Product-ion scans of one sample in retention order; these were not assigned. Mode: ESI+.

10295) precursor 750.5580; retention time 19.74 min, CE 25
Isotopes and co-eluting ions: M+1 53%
88.1124 : 1.000

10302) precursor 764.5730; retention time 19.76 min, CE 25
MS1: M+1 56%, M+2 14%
102.1279 : 1.000
623.5024 : 0.122

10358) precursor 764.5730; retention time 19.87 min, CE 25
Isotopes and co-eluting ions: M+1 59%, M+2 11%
102.1279 : 1.000
623.5025 : 0.110

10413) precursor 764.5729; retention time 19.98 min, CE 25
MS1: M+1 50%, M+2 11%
102.1279 : 1.000
623.5026 : 0.098

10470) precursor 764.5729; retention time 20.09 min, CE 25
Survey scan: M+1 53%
102.1280 : 1.000
623.5027 : 0.100

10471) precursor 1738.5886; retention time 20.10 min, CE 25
301.2278 : 0.094
575.4979 : 0.134
576.5024 : 0.122
577.5174 : 0.945
578.5208 : 0.120
579.5330 : 1.000
580.5372 : 0.230
603.5327 : 0.084
605.5504 : 0.591
606.5552 : 0.070

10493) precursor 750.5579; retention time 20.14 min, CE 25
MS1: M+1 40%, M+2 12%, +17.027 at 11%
81.0703 : 0.026
88.1125 : 1.000
95.0859 : 0.033
102.1277 : 0.022
184.0729 : 0.089
387.2883 : 0.024

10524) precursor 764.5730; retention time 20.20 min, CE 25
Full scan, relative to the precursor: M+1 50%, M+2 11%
102.1279 : 1.000
623.5023 : 0.093

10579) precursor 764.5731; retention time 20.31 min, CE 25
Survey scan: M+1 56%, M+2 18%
102.1279 : 1.000
623.5025 : 0.097

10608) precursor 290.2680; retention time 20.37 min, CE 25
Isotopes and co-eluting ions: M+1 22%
122.0805 : 0.036
242.2469 : 0.136
265.1429 : 0.013
272.2561 : 0.015
290.2675 : 1.000

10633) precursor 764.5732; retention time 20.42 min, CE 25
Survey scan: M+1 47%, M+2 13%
102.1280 : 1.000
623.5027 : 0.119

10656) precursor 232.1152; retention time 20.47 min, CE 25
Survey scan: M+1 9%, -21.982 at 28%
232.0607 : 0.051
232.1150 : 1.000
232.1698 : 0.016

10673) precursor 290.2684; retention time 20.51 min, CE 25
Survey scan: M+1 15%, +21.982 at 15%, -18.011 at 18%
122.0812 : 0.031
242.2469 : 0.160
243.8815 : 0.016
290.2677 : 1.000

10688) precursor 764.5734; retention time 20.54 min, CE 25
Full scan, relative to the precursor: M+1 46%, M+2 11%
102.1279 : 1.000
623.5030 : 0.109

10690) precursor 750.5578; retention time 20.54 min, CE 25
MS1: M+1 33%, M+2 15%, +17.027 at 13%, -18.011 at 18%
88.1125 : 1.000
184.0725 : 0.033
387.2851 : 0.021
477.3516 : 0.024
494.4972 : 0.020

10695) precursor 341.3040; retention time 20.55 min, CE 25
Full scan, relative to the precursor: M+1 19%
81.0701 : 0.179
83.0857 : 0.281
95.0856 : 0.325
97.1013 : 0.196
121.1011 : 0.140
123.1165 : 0.154
263.2366 : 0.174
299.2568 : 0.373
301.2305 : 0.296
341.3078 : 1.000

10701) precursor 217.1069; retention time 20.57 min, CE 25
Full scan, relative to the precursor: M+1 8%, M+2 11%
80.9483 : 0.156
83.0497 : 0.042
90.9769 : 0.056
101.0599 : 0.051
111.0441 : 0.252
129.0543 : 0.089
155.0699 : 0.502
173.0805 : 0.554
199.0955 : 0.064
217.1052 : 1.000

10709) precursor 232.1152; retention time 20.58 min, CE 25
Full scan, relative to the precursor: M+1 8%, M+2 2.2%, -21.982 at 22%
232.0602 : 0.033
232.1149 : 1.000
232.1699 : 0.017

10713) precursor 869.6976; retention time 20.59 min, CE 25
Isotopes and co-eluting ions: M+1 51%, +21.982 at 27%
81.0703 : 0.651
109.1004 : 0.589
135.1166 : 0.590
157.8429 : 0.541
184.0722 : 0.662
228.9354 : 1.000
307.1345 : 0.558
613.4738 : 0.681

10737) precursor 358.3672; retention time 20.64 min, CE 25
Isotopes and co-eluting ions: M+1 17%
301.2325 : 0.057
358.3673 : 1.000

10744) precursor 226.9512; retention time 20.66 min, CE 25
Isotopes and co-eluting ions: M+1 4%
90.9770 : 1.000
158.9637 : 0.138

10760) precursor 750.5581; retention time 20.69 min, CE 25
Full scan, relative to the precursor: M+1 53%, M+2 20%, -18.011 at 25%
88.1125 : 1.000
95.0857 : 0.025
166.8150 : 0.029
184.0727 : 0.042
226.9515 : 0.031
301.2356 : 0.084
331.0394 : 0.024
389.4714 : 0.032
575.4997 : 0.029

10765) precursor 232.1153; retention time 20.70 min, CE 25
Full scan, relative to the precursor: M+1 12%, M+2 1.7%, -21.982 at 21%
232.0600 : 0.017
232.1151 : 1.000
232.1705 : 0.018

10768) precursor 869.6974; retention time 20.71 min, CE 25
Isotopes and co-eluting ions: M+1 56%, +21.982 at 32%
95.0855 : 0.434
161.1316 : 0.468
184.0729 : 1.000
277.2160 : 0.586
301.2070 : 0.601
301.2459 : 0.697
313.2705 : 0.387
319.2216 : 0.404
575.5034 : 0.432
613.4828 : 0.861

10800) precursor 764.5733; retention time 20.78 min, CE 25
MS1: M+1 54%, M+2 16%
102.1279 : 1.000
184.0729 : 0.052
288.9204 : 0.050
491.3687 : 0.023
575.5005 : 0.025
623.5031 : 0.116

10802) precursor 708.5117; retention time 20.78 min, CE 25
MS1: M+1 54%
301.2158 : 0.142
301.2479 : 0.089
317.8888 : 0.069
493.1763 : 0.067
495.2655 : 0.802
542.8953 : 0.071
551.3265 : 0.852
607.3907 : 1.000
663.4507 : 0.673

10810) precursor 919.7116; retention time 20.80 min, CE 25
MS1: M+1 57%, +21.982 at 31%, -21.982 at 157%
81.0702 : 0.980
88.1128 : 0.735
95.0858 : 0.594
121.1013 : 0.547
229.1516 : 0.473
319.2272 : 0.576
573.4872 : 0.559
574.4951 : 0.466
637.4800 : 1.000
639.4948 : 0.849

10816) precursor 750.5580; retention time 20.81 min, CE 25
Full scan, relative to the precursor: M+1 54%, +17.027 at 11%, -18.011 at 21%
88.1124 : 1.000
102.1278 : 0.040
110.9467 : 0.038
184.0728 : 0.095
301.2181 : 0.062
387.2885 : 0.057
453.3501 : 0.038
477.3604 : 0.049
575.4965 : 0.044
652.1026 : 0.041

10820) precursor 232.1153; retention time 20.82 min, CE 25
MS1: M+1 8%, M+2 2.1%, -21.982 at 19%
173.0806 : 0.006
232.1149 : 1.000

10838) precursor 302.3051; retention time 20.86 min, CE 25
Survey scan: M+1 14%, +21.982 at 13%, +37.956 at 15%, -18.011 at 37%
109.1013 : 0.032
302.3040 : 1.000

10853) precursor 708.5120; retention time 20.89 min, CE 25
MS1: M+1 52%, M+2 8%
184.0726 : 0.217
301.2191 : 0.060
439.2020 : 0.085
495.1820 : 0.031
495.2648 : 0.723
551.2281 : 0.033
551.3270 : 0.994
607.3904 : 1.000
607.5043 : 0.030
663.4532 : 0.752

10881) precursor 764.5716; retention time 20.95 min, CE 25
81.0701 : 0.028
95.0857 : 0.029
102.1279 : 1.000
184.0727 : 0.090
288.9211 : 0.078
301.2162 : 0.039
313.2725 : 0.024
424.8983 : 0.027
491.3705 : 0.032
623.5029 : 0.317

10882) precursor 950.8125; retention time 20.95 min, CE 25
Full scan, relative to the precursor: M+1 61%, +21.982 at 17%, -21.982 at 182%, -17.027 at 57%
81.0704 : 0.655
83.0862 : 0.421
95.0856 : 0.550
109.1015 : 0.489
301.2074 : 0.613
301.2468 : 0.572
601.5170 : 0.614
603.5291 : 0.851
605.5477 : 0.566
651.5316 : 1.000

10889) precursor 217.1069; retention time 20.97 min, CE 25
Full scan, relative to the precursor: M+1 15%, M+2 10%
80.9481 : 0.063
83.0494 : 0.038
89.0599 : 0.062
101.0597 : 0.048
111.0442 : 0.244
129.0546 : 0.093
155.0699 : 0.507
173.0805 : 0.513
199.0958 : 0.055
217.1052 : 1.000

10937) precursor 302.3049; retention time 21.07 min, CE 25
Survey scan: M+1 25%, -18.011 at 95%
110.9526 : 0.049
177.1822 : 0.040
225.0137 : 0.033
302.3040 : 1.000

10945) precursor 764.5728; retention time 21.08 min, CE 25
81.0702 : 0.043
91.0545 : 0.036
93.0702 : 0.040
95.0858 : 0.045
102.1280 : 1.000
109.1011 : 0.036
117.0697 : 0.025
184.0730 : 0.113
288.9217 : 0.050
623.5029 : 0.549

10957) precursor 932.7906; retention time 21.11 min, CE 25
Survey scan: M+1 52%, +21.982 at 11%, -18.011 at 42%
88.1123 : 0.552
102.1283 : 0.959
109.1008 : 0.559
293.2119 : 1.000
414.8665 : 0.529

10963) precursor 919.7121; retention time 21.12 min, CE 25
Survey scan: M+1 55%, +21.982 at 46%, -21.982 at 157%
81.0703 : 0.056
89.1076 : 0.081
95.0854 : 0.051
109.1008 : 0.045
184.0734 : 0.083
301.2229 : 0.088
324.2571 : 0.037
637.4781 : 0.051
856.9247 : 0.036
919.7258 : 1.000

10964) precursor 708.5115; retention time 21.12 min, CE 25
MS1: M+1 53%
119.0821 : 0.035
184.0726 : 0.135
268.8293 : 0.033
301.2296 : 0.052
439.2010 : 0.080
495.2643 : 0.795
551.3272 : 1.000
607.3903 : 0.970
663.4526 : 0.680
669.7532 : 0.039

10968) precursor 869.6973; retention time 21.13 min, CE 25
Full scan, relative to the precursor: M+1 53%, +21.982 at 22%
149.1355 : 0.113
150.0250 : 0.111
184.0733 : 1.000
205.1499 : 0.118
277.2153 : 0.247
301.2216 : 0.429
575.5000 : 0.152
613.4733 : 0.346

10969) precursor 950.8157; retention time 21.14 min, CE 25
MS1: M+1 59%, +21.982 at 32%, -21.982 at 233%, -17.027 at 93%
81.0699 : 0.747
91.0544 : 0.526
95.0858 : 0.752
184.0726 : 1.000
193.0914 : 0.415
293.2097 : 0.779
301.2077 : 0.841
301.2472 : 0.843
603.5303 : 0.480
651.5433 : 0.667

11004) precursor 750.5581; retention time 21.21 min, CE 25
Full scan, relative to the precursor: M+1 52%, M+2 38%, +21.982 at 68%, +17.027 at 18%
88.1125 : 1.000
151.0636 : 0.053
184.0732 : 0.181
387.2890 : 0.069

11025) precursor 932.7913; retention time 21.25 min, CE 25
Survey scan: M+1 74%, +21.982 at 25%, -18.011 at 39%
102.1278 : 0.536
110.9513 : 0.468
141.1476 : 0.424
184.0732 : 0.545
293.2097 : 1.000
324.9432 : 0.439
627.5300 : 0.613

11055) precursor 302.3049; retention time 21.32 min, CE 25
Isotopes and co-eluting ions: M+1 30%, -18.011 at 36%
301.2290 : 0.103
302.1406 : 0.092
302.2687 : 0.098
302.3044 : 1.000

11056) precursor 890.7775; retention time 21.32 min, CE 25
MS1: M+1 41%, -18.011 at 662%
184.0728 : 0.950
211.0683 : 0.343
301.2150 : 0.981
368.0056 : 0.312
575.4953 : 0.500
577.5167 : 0.904
589.4733 : 0.394
591.5029 : 1.000
603.5291 : 0.400
617.5157 : 0.484

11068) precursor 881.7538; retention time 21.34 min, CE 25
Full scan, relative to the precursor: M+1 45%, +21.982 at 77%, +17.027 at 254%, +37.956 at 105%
97.9701 : 0.032
184.0731 : 0.131
301.2197 : 0.021
330.1160 : 0.023
577.5175 : 0.053
579.5358 : 0.025
599.5038 : 0.079
603.5434 : 0.029
625.5189 : 0.059
881.7551 : 1.000

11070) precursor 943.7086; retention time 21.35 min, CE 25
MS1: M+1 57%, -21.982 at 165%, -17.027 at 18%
107.9194 : 0.123
117.8548 : 0.120
129.1531 : 0.151
146.8151 : 0.142
284.0286 : 0.147
301.2050 : 0.149
436.7760 : 0.124
943.7113 : 1.000

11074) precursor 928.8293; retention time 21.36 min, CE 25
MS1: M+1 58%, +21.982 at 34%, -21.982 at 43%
81.0705 : 0.410
85.9235 : 0.364
95.0857 : 0.465
184.0734 : 0.575
229.7422 : 0.461
293.2094 : 0.933
601.5139 : 1.000
629.5522 : 0.462
630.4468 : 0.415
663.7913 : 0.407

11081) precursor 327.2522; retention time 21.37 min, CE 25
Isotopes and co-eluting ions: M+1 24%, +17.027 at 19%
81.0701 : 0.447
89.0599 : 0.514
95.0856 : 0.747
97.1016 : 0.363
98.9844 : 0.469
109.1010 : 0.523
133.0856 : 0.418
217.1947 : 0.396
271.2258 : 0.369
327.2506 : 1.000

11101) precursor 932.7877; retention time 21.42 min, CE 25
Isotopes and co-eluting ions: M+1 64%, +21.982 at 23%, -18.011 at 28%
102.1282 : 0.533
110.9088 : 0.275
182.8762 : 0.241
184.0736 : 0.384
229.0226 : 0.253
293.2101 : 0.420
301.2276 : 1.000
332.8032 : 0.320
575.5067 : 0.414
627.5331 : 0.303

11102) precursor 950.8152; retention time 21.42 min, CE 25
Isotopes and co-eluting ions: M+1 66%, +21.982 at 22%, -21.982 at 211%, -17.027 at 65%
179.9170 : 0.396
184.0721 : 0.403
222.0558 : 0.454
228.0677 : 1.000
301.2238 : 0.805
402.4524 : 0.384
458.7860 : 0.360
461.0923 : 0.353
577.9954 : 0.426
651.5366 : 0.397

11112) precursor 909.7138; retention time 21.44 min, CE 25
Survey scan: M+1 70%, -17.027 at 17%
101.0761 : 0.027
184.0727 : 0.026
283.0174 : 0.028
301.2286 : 0.064
333.2029 : 0.053
335.2141 : 0.032
627.4675 : 0.027
629.4779 : 0.029
653.4719 : 0.036
909.7104 : 1.000

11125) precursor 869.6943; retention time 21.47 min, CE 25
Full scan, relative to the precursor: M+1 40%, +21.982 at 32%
109.9987 : 0.702
184.0722 : 1.000
366.8270 : 0.745

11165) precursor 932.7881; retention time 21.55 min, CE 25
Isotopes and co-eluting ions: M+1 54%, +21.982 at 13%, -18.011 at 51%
144.9117 : 0.586
184.0736 : 0.743
199.1606 : 0.625
293.2101 : 1.000
301.2361 : 0.596
531.8702 : 0.545
621.6508 : 0.571
627.5274 : 0.935

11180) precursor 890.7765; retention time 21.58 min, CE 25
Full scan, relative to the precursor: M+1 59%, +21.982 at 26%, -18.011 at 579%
144.9113 : 0.556
184.0727 : 0.801
376.1333 : 0.419
442.9170 : 0.551
575.4948 : 0.738
577.5150 : 1.000
579.5059 : 0.480
589.4795 : 0.782
591.5027 : 0.448
617.5186 : 0.589

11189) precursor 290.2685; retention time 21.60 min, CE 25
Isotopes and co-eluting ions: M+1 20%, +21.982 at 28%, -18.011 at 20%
242.2466 : 0.106
290.2679 : 1.000

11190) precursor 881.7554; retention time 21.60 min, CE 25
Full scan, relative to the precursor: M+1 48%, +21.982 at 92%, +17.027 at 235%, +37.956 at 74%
184.0732 : 0.052
301.2279 : 0.070
377.3120 : 0.027
577.5140 : 0.034
579.5365 : 0.027
599.5021 : 0.073
625.5131 : 0.042
881.7551 : 1.000

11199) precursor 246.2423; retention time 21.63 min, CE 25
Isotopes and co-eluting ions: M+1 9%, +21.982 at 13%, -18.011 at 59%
246.1117 : 0.063
246.1484 : 0.080
246.1816 : 0.050
246.2423 : 1.000

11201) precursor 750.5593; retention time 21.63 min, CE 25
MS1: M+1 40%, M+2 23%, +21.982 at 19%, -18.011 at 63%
88.1124 : 1.000
184.0741 : 0.128
301.2453 : 0.184
317.0863 : 0.072
729.2675 : 0.075

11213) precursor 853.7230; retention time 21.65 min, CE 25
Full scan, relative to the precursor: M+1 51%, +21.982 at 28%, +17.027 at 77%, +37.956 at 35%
184.0730 : 0.396
219.0730 : 0.050
378.0768 : 0.051
440.8032 : 0.059
597.4894 : 0.100
853.7263 : 1.000

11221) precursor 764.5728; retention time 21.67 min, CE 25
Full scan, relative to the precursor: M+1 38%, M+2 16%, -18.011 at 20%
78.0567 : 0.031
81.0703 : 0.034
95.0859 : 0.037
102.1279 : 1.000
184.0733 : 0.123
228.9323 : 0.056
575.4960 : 0.068
623.5031 : 0.364
724.7871 : 0.039

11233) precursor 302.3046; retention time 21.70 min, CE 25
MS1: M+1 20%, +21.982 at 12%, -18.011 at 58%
230.8953 : 0.033
231.7876 : 0.040
302.3040 : 1.000

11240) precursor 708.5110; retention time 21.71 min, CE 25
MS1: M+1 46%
110.9430 : 0.069
184.0727 : 0.131
283.1898 : 0.067
310.2715 : 0.068
439.2025 : 0.112
495.2652 : 0.708
551.3264 : 0.922
607.3898 : 1.000
663.4522 : 0.569
694.4436 : 0.067

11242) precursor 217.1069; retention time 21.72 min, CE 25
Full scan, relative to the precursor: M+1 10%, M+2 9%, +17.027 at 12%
80.9482 : 0.050
83.0494 : 0.056
89.0598 : 0.093
101.0599 : 0.077
111.0441 : 0.279
129.0543 : 0.077
155.0700 : 0.638
173.0805 : 0.667
199.0956 : 0.070
217.1055 : 1.000

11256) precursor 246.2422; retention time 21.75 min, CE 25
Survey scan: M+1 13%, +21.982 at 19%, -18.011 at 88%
246.1128 : 0.046
246.1495 : 0.089
246.1845 : 0.058
246.2135 : 0.044
246.2426 : 1.000
246.2647 : 0.019

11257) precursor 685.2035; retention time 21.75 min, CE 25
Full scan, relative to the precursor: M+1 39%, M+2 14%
89.9155 : 0.302
331.1951 : 0.370
355.0694 : 0.397
359.0280 : 1.000
360.0275 : 0.974
384.0730 : 0.359
388.7592 : 0.335
430.0883 : 0.553
457.8752 : 0.360

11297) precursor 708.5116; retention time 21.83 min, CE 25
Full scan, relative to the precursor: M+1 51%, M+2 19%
495.2658 : 0.739
507.5179 : 0.063
551.3270 : 0.697
607.3898 : 1.000
663.4534 : 0.601

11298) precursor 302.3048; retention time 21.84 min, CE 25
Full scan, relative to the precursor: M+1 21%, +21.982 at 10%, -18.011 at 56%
226.8480 : 0.073
226.8701 : 0.031
235.0521 : 0.035
302.3040 : 1.000

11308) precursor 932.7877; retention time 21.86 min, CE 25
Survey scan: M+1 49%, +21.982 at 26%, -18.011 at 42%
168.0571 : 1.000
204.1025 : 0.775
277.2169 : 0.816
335.7704 : 0.635
346.8199 : 0.725
605.4759 : 0.954
729.8095 : 0.893

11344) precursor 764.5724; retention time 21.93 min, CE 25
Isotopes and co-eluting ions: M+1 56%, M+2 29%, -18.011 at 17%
81.0703 : 0.028
102.1279 : 1.000
110.9364 : 0.041
184.0736 : 0.039
203.1160 : 0.030
623.5010 : 0.258

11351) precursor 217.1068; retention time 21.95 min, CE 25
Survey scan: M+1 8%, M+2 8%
80.9485 : 0.037
89.0600 : 0.071
101.0597 : 0.050
111.0441 : 0.306
129.0543 : 0.097
143.0703 : 0.047
155.0700 : 0.558
173.0805 : 0.624
199.0961 : 0.061
217.1054 : 1.000

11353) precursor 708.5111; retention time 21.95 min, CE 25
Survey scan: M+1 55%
184.0727 : 0.126
192.8094 : 0.065
412.3911 : 0.067
495.2655 : 0.992
551.3275 : 1.000
607.3899 : 0.894
663.4493 : 0.582

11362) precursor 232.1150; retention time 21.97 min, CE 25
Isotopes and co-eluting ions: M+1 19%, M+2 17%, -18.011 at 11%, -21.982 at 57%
232.0611 : 0.042
232.0898 : 0.046
232.1149 : 1.000
232.1693 : 0.064

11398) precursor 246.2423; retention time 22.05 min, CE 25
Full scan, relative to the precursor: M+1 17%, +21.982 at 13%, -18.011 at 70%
228.2333 : 0.041
246.2423 : 1.000

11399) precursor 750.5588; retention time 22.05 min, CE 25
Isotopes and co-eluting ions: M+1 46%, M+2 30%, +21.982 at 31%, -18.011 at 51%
88.1125 : 1.000
131.8951 : 0.081
160.8210 : 0.073
223.7620 : 0.078
301.2090 : 0.150

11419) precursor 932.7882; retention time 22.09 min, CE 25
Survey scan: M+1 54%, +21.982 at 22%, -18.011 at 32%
102.1279 : 1.000
217.8962 : 0.769
247.9520 : 0.778
293.2134 : 0.893
317.0692 : 0.892
559.2169 : 0.793
631.7001 : 0.941
635.5804 : 0.781
732.7668 : 0.897
883.5677 : 0.839

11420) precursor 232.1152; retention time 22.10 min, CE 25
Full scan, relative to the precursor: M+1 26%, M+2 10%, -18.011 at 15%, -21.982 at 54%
156.9672 : 0.022
232.1147 : 1.000

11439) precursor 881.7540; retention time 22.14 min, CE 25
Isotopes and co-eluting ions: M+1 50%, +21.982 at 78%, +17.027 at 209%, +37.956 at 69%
97.9701 : 0.037
184.0729 : 0.029
301.2202 : 0.030
443.1541 : 0.029
577.5165 : 0.045
599.4959 : 0.082
603.5297 : 0.035
625.5199 : 0.040
843.1958 : 0.028
881.7564 : 1.000

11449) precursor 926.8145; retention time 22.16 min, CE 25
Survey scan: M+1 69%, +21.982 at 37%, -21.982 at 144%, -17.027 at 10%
184.0731 : 1.000
210.0353 : 0.730
220.2132 : 0.709
301.2180 : 0.897
449.4553 : 0.774

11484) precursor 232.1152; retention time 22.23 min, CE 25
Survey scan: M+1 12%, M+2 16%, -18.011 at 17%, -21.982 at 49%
75.9289 : 0.019
232.1149 : 1.000

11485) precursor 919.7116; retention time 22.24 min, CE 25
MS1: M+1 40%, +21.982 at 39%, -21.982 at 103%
84.1004 : 0.122
127.1458 : 0.106
168.0726 : 0.134
301.2340 : 0.314
334.2747 : 0.122
759.9447 : 0.138
776.5264 : 0.119
919.7249 : 1.000

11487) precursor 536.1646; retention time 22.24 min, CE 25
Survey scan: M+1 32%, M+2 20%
167.0548 : 0.317
198.0336 : 0.104
243.2529 : 0.135
281.0505 : 0.157
299.0610 : 1.000
301.2356 : 0.151
415.0400 : 0.197

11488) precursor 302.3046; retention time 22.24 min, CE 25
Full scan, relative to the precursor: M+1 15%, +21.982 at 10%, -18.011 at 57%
89.9843 : 0.024
199.0630 : 0.026
302.3040 : 1.000

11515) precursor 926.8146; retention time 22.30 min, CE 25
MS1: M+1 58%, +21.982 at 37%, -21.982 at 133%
100.8994 : 0.545
102.0173 : 0.597
184.0733 : 0.796
212.7580 : 0.546
229.7530 : 1.000
629.5472 : 0.774

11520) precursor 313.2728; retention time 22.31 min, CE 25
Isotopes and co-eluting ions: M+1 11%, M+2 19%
81.0702 : 0.278
83.0862 : 0.094
85.1012 : 0.208
95.0856 : 0.285
109.1009 : 0.121
111.1165 : 0.092
229.8157 : 0.115
271.2247 : 0.150
293.3453 : 0.100
313.2720 : 1.000

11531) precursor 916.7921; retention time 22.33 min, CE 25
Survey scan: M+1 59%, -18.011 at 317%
110.9516 : 0.635
144.9176 : 0.470
184.0747 : 0.525
275.2572 : 0.445
277.2165 : 0.546
301.2146 : 1.000
301.2484 : 0.603
323.6536 : 0.464
615.4991 : 0.917
761.5376 : 0.443

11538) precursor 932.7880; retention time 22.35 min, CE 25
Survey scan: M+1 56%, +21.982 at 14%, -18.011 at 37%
90.0695 : 0.431
135.1778 : 0.402
228.0773 : 1.000
301.2261 : 0.632

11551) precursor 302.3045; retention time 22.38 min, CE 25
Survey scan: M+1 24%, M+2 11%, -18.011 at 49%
301.2305 : 0.032
302.1403 : 0.095
302.2691 : 0.082
302.3042 : 1.000

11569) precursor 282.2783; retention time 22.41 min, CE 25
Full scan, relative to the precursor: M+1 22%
83.0859 : 0.119
95.0859 : 0.109
97.1013 : 0.195
100.0758 : 0.076
109.1010 : 0.102
111.1166 : 0.109
149.1319 : 0.099
247.2412 : 0.195
265.2520 : 0.158
282.2780 : 1.000

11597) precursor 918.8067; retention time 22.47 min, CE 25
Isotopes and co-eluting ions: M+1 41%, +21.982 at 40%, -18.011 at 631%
82.0616 : 0.841
102.1292 : 0.815
144.9061 : 0.847
158.8008 : 0.790
228.2783 : 1.000
301.2209 : 0.980

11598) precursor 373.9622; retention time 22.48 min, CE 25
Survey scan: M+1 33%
100.6973 : 0.175
199.4045 : 0.199
308.9001 : 1.000
331.9146 : 0.243

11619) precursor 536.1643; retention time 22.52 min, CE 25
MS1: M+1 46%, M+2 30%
144.9117 : 0.149
167.0563 : 0.193
247.2354 : 0.126
251.8347 : 0.117
281.0506 : 0.155
299.0605 : 1.000
301.2194 : 0.313
415.0353 : 0.396
468.0645 : 0.150

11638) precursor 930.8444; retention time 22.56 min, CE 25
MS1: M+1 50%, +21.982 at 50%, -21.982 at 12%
184.0745 : 0.514
228.9126 : 0.534
266.7983 : 0.561
277.2148 : 0.496
293.2109 : 0.895
302.3573 : 0.536
415.9107 : 0.479
547.0375 : 0.541
603.5312 : 1.000
660.3356 : 0.525

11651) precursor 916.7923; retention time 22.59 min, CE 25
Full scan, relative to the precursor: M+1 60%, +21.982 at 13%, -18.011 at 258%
79.9620 : 0.438
110.9466 : 0.572
125.8988 : 0.469
277.2162 : 0.595
295.3133 : 0.461
301.2129 : 1.000
301.2473 : 0.601
617.5178 : 0.693

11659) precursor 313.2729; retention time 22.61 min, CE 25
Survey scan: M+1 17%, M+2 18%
81.0702 : 0.125
83.0857 : 0.102
85.1017 : 0.123
90.0407 : 0.079
95.0857 : 0.186
109.1012 : 0.148
271.2265 : 0.184
301.2154 : 0.224
301.2513 : 0.090
313.2720 : 1.000

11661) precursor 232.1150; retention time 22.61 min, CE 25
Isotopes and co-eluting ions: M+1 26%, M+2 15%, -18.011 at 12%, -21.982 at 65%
144.9050 : 0.032
173.0804 : 0.035
228.0719 : 0.031
232.1148 : 1.000

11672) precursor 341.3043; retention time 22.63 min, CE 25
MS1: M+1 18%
83.0862 : 0.172
85.1015 : 0.172
109.1011 : 0.187
147.0052 : 0.173
148.1105 : 0.187
231.0893 : 0.198
236.8398 : 0.175
324.8636 : 0.163
341.3087 : 1.000

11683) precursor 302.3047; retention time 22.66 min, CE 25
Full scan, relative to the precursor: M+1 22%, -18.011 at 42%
111.0512 : 0.030
159.0393 : 0.029
215.9620 : 0.031
226.8545 : 0.071
302.3040 : 1.000

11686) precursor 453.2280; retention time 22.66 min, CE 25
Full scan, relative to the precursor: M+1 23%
102.1279 : 1.000
214.7870 : 0.096
301.2304 : 0.113
435.3274 : 0.120

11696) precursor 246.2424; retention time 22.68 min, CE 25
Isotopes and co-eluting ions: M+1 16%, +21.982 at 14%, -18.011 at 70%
226.9286 : 0.066
246.2425 : 1.000

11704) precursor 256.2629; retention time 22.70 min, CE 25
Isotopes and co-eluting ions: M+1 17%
232.9282 : 0.114
250.9380 : 0.116
256.2630 : 1.000

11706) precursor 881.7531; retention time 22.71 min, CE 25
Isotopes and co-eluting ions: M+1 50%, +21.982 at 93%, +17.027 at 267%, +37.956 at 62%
76.8919 : 0.031
97.9703 : 0.038
184.0732 : 0.041
301.2075 : 0.068
301.2473 : 0.052
556.8034 : 0.034
577.5127 : 0.046
599.4968 : 0.081
625.5125 : 0.072
881.7554 : 1.000

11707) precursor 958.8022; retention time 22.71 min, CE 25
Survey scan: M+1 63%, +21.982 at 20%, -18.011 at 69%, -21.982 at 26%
102.1277 : 0.741
227.8008 : 0.605
227.8228 : 1.000
230.2330 : 0.450
301.2327 : 0.627
345.3060 : 0.503
572.2809 : 0.609
677.0547 : 0.532

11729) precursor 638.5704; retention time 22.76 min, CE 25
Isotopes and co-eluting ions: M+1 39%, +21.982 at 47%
144.9020 : 0.424
157.8981 : 0.390
184.0736 : 0.581
235.8039 : 0.417
267.8288 : 0.419
301.2252 : 0.492
337.2696 : 0.515
339.2891 : 0.537
341.3037 : 0.547
603.5293 : 1.000

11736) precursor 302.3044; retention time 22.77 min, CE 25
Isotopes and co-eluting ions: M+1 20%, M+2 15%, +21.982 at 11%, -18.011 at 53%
110.9486 : 0.036
215.9125 : 0.033
302.3041 : 1.000

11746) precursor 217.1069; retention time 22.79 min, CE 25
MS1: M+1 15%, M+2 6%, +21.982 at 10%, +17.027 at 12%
83.0497 : 0.027
89.0600 : 0.048
101.0597 : 0.038
111.0442 : 0.284
129.0544 : 0.104
143.0701 : 0.043
155.0698 : 0.512
173.0806 : 0.592
199.0952 : 0.059
217.1053 : 1.000

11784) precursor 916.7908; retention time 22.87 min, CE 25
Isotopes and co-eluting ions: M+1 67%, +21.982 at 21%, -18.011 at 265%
110.9497 : 0.536
184.0732 : 0.543
190.0718 : 0.457
301.2110 : 1.000
319.9958 : 0.523

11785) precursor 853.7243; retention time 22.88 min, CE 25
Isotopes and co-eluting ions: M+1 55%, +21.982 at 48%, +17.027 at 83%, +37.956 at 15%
123.9445 : 0.068
184.0731 : 0.148
273.2924 : 0.074
384.2870 : 0.073
423.7288 : 0.069
561.3516 : 0.075
597.4882 : 0.133
853.7222 : 1.000

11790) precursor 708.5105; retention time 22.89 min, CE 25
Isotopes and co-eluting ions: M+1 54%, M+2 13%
195.2103 : 0.072
301.2100 : 0.159
361.3314 : 0.081
495.2655 : 0.696
551.3275 : 0.877
565.7137 : 0.066
607.2883 : 0.089
607.3904 : 1.000
659.9988 : 0.086
663.4518 : 0.771

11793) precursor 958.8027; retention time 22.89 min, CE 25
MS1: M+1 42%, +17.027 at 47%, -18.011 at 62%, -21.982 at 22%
102.1278 : 1.000
168.0553 : 0.558
231.0969 : 0.842
248.1900 : 0.553
316.2893 : 0.563
512.2101 : 0.598

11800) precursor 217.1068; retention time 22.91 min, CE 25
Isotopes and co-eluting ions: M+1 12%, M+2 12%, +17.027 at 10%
83.0492 : 0.036
89.0601 : 0.040
101.0598 : 0.085
111.0441 : 0.332
129.0542 : 0.137
155.0700 : 0.588
157.1013 : 0.037
173.0805 : 0.691
199.0957 : 0.078
217.1054 : 1.000

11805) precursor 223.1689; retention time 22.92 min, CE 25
91.9039 : 0.411
93.0704 : 0.440
95.0489 : 0.397
107.0863 : 0.487
121.1013 : 0.556
135.0793 : 0.640
168.8698 : 0.394
201.1871 : 0.395
205.0852 : 0.907
223.1676 : 1.000

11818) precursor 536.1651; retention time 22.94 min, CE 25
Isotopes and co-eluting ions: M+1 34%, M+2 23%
93.0916 : 0.095
167.0548 : 0.192
168.0566 : 0.106
281.0500 : 0.123
299.0609 : 1.000
311.9086 : 0.095
344.9751 : 0.117
356.9063 : 0.090
415.0347 : 0.336
428.4377 : 0.108

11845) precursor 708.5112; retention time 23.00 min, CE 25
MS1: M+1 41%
197.9579 : 0.066
301.2371 : 0.102
439.2034 : 0.101
495.2661 : 0.713
551.3271 : 1.000
607.3925 : 0.937
663.4521 : 0.709

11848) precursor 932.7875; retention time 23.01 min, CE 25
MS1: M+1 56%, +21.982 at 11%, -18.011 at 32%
110.9361 : 0.446
174.0569 : 0.292
203.7716 : 0.331
301.2208 : 1.000
575.5001 : 0.317

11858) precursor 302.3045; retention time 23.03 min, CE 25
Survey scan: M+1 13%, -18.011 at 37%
77.5842 : 0.034
83.7747 : 0.032
103.1547 : 0.027
107.3565 : 0.032
171.5910 : 0.032
192.5303 : 0.030
302.3040 : 1.000

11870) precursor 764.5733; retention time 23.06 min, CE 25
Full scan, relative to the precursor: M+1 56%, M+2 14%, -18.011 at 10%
102.1279 : 1.000
127.9992 : 0.045
205.2021 : 0.045
237.8664 : 0.041
301.2062 : 0.088
301.2466 : 0.079
575.5060 : 0.066
623.5013 : 0.149
634.6668 : 0.043
640.4651 : 0.048

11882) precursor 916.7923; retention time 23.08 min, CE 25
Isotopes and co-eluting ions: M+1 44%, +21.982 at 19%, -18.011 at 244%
174.9624 : 0.714
218.8328 : 0.800
457.4030 : 0.890
615.4965 : 1.000

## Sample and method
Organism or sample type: Mus musculus
Instrument: Thermo Q Exactive Plus Orbitrap
This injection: time: 3 h NAC; genotype: wild type; material: liver; treatment: 24 h fasting then N-acetylcysteine; method: positive mode, reversed phase C18; chromatography: Reversed phase; ACQUITY UPLC CSH C18 (100 x 2.1mm,1.7um)
Dataset: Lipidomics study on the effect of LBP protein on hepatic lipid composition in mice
